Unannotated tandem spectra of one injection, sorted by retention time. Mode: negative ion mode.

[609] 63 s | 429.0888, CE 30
191.0560: 999

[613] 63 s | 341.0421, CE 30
107.0108: 106
133.0289: 199
151.0054: 237
153.0188: 999
161.0237: 195

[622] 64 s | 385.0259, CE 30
153.0198: 999

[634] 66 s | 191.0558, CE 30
111.0096: 999

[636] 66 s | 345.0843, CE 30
137.0238: 999

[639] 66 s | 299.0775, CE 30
126.9048: 999

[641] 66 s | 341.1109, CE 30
153.0173: 703
161.0252: 999

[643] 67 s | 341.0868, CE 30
133.0298: 999
135.0444: 645
151.0047: 552
153.0190: 548

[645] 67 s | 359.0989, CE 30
135.0457: 999

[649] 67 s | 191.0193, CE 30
111.0081: 999

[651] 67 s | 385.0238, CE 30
153.0196: 999

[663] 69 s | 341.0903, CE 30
133.0278: 713
135.0438: 999
153.0181: 811

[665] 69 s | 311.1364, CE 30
213.5195: 999

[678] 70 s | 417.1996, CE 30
118.9404: 999
258.0632: 527

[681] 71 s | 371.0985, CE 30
191.0543: 999

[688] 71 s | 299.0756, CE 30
126.9047: 999
136.0137: 566

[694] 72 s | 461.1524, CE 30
285.7113: 999

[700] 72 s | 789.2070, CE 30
267.0319: 811
609.1471: 999
789.2092: 671

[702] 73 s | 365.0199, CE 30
210.9911: 999

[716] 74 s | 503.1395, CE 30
132.9393: 243
135.0462: 278
161.0243: 999

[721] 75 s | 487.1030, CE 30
289.0714: 999

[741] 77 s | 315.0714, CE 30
153.0197: 999
274.7563: 390

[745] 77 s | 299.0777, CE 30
126.9048: 999
137.0211: 876

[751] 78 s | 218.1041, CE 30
155.1986: 999

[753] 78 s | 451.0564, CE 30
121.0278: 59
125.0232: 132
137.0247: 197
149.0244: 77
151.0414: 105
179.0358: 137
187.0389: 74
188.0483: 99
191.0553: 65
203.0702: 170
205.0502: 131
245.0819: 665
271.0612: 89
289.0716: 999
406.0110: 33

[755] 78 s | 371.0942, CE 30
173.0421: 999

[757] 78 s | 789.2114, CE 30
285.0373: 883
609.1428: 451
789.2031: 999

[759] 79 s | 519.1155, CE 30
289.0706: 999

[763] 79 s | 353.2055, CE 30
107.0499: 24
127.0403: 48
134.0371: 70
135.0448: 773
135.1190: 21
155.0332: 26
161.0250: 29
173.0453: 26
179.0348: 337
191.0559: 999

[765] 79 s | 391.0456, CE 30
179.0359: 999
216.9890: 988

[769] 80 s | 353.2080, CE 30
107.0508: 25
127.0395: 42
134.0372: 90
135.0448: 764
155.0357: 25
161.0246: 33
173.0449: 38
179.0348: 315
191.0561: 999
191.1364: 24

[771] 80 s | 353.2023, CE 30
111.0455: 26
127.0403: 34
134.0370: 88
135.0449: 882
135.1148: 37
161.0242: 34
173.0449: 37
179.0350: 320
191.0559: 999
191.1294: 22

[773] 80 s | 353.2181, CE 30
107.0496: 22
111.0446: 23
127.0389: 41
134.0365: 92
135.0448: 911
161.0244: 35
173.0450: 31
179.0349: 323
191.0558: 999
191.1456: 39

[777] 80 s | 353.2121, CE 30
107.0498: 27
111.0439: 23
127.0395: 34
134.0372: 92
135.0449: 797
135.1134: 32
161.0238: 30
173.0450: 59
179.0350: 322
191.0562: 999
191.1331: 27

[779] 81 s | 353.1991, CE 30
111.0446: 28
127.0399: 38
134.0364: 92
135.0447: 748
161.0242: 47
173.0453: 41
179.0349: 322
191.0559: 999
191.1294: 21
191.1492: 25

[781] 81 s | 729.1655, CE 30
375.0700: 999

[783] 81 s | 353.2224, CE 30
107.0495: 25
127.0392: 28
134.0367: 79
135.0448: 776
161.0238: 33
173.0472: 24
179.0350: 341
191.0560: 999
191.1400: 30

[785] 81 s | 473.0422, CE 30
191.0563: 999
198.3443: 201

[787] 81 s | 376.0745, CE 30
163.9010: 247
201.0165: 999
202.0196: 629
292.0259: 259

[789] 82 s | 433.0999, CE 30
168.0058: 999
406.7086: 151
433.1030: 248

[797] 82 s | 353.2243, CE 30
111.0446: 22
127.0390: 39
134.0371: 103
135.0447: 730
161.0243: 34
173.0451: 35
179.0346: 383
191.0559: 999
191.1388: 46

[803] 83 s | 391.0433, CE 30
135.0443: 479
216.9923: 999

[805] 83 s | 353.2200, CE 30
127.0397: 29
134.0367: 77
135.0449: 790
135.1180: 21
161.0244: 29
173.0460: 26
179.0346: 354
191.0560: 999
191.1365: 21

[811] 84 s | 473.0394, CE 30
179.0337: 881
191.0542: 999
201.0171: 534

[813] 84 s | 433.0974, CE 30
168.0066: 999

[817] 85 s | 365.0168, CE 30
108.0200: 788
109.0302: 999
153.0172: 821

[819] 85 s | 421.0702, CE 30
135.0454: 181
179.0336: 586
201.0162: 728
375.0705: 999
380.7280: 95

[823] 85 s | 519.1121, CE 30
289.0725: 999

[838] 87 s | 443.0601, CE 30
135.0432: 436
201.0183: 581
280.9532: 332
375.0734: 999

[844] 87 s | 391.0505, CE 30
135.0445: 330
216.9917: 999

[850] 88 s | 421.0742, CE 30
157.0254: 113
179.0343: 572
183.1187: 42
201.0172: 890
375.0694: 999

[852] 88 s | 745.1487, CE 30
375.0683: 865
391.0438: 999
676.4651: 120

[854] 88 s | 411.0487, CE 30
179.0357: 999
201.0163: 699
375.0724: 887

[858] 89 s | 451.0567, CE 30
109.0287: 95
125.0239: 222
135.0466: 43
137.0241: 74
149.0232: 105
151.0400: 156
161.0596: 53
163.0406: 24
179.0349: 146
187.0425: 68
189.0194: 49
191.0555: 181
203.0718: 258
205.0504: 171
231.0262: 29
245.0832: 352
289.0723: 999

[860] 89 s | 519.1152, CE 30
289.0725: 999
311.0544: 334

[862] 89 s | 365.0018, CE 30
108.0219: 459
119.0504: 680
120.9961: 574
153.0187: 663
210.9921: 999

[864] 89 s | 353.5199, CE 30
111.0442: 64
134.0373: 105
135.0443: 857
136.0472: 85
179.0343: 289
180.0381: 68
191.0562: 999
192.0597: 161

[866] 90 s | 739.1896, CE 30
289.0677: 999
425.0807: 534

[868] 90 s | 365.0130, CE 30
109.0293: 431
120.9963: 383
153.0199: 965
210.9929: 999

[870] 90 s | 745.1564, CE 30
203.7527: 160
375.0714: 999
391.0462: 380

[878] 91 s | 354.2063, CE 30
106.0387: 21
108.0556: 32
134.0367: 135
135.0443: 752
136.0487: 661
162.0280: 60
179.0355: 265
180.0385: 366
191.0563: 999
192.0595: 771

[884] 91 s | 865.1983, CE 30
577.1359: 999
835.5139: 382

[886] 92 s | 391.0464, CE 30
179.0334: 619
216.9912: 999

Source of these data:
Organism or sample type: Ipomoea batatas
Instrument: Shimadzu LCMS-9030
This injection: extract: 80% methanol; method: reversed-phase C18, negative mode, Shimadzu LCMS-9030 qTOF; strain: Bellevue; material: leaves; sample source: leaves Biological Replication; chromatography: Reversed phase; Shim pack Velox C18 (100 x 2.1 mm, 2.7 um)
Dataset: Metabolomic profiles of sweet potato (Ipomoea batatas) cultivars: Insights into biochemical differences
